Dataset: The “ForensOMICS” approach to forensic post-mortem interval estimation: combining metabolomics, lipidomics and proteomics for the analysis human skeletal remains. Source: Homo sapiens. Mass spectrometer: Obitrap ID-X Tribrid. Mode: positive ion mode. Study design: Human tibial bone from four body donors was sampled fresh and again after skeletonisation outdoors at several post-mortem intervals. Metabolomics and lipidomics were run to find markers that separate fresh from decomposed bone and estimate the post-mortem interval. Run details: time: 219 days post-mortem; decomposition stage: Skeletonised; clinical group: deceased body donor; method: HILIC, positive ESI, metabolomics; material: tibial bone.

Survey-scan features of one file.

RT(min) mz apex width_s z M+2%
1.35 564.0701 4.6e4 8 - -
1.35 130.1625 4.3e4 4 - -
1.35 815.0753 3.9e4 23 - -
1.35 484.3789 3.7e4 13 - -
1.35 298.1852 3.5e4 11 - -
1.35 665.7949 3.5e4 12 - -
1.35 474.2897 3.5e4 14 - -
1.35 740.0357 3.4e4 4 - -
1.35 597.5113 3.3e4 6 - -
1.35 658.5078 3.3e4 5 - -
1.35 580.9294 3.3e4 7 - -
1.35 164.9199 3.3e4 12 - -
1.35 661.4857 3.2e4 8 - -
1.35 342.2116 2.9e4 34 - -
1.35 363.3098 2.8e4 22 - -
1.36 171.1374 3.3e4 21 - -
1.36 196.1254 3.2e4 28 - -
1.36 135.0548 2.8e4 13 - -
1.38 835.5836 1.8e5 17 - -
1.38 793.0622 7.8e4 4 - -
1.38 602.9421 4.7e4 5 - -
1.38 779.0469 3.5e4 3 - -
1.38 761.5462 3.4e4 9 - -
1.38 479.6425 3.1e4 19 - -
1.38 695.5084 3.0e4 9 - -
1.38 464.3726 3.0e4 5 - -
1.40 173.4595 1.9e5 3 - -
1.40 519.3757 3.3e4 8 - -
1.41 179.0632 2.7e4 47 - -
1.44 924.1380 4.3e4 13 2 -
1.45 837.0881 3.1e4 14 - -
1.47 600.3812 3.2e4 9 - -
1.49 627.7689 4.5e4 3 - -
1.49 716.4347 3.2e4 44 - -
1.51 505.0893 3.4e4 2 - -
1.55 534.2582 6.2e4 4 - -
1.56 530.2454 1.0e5 6 1 53
1.56 627.2281 5.7e4 4 - -
1.56 629.2452 4.3e4 3 - -
1.56 644.2548 3.4e4 5 - -
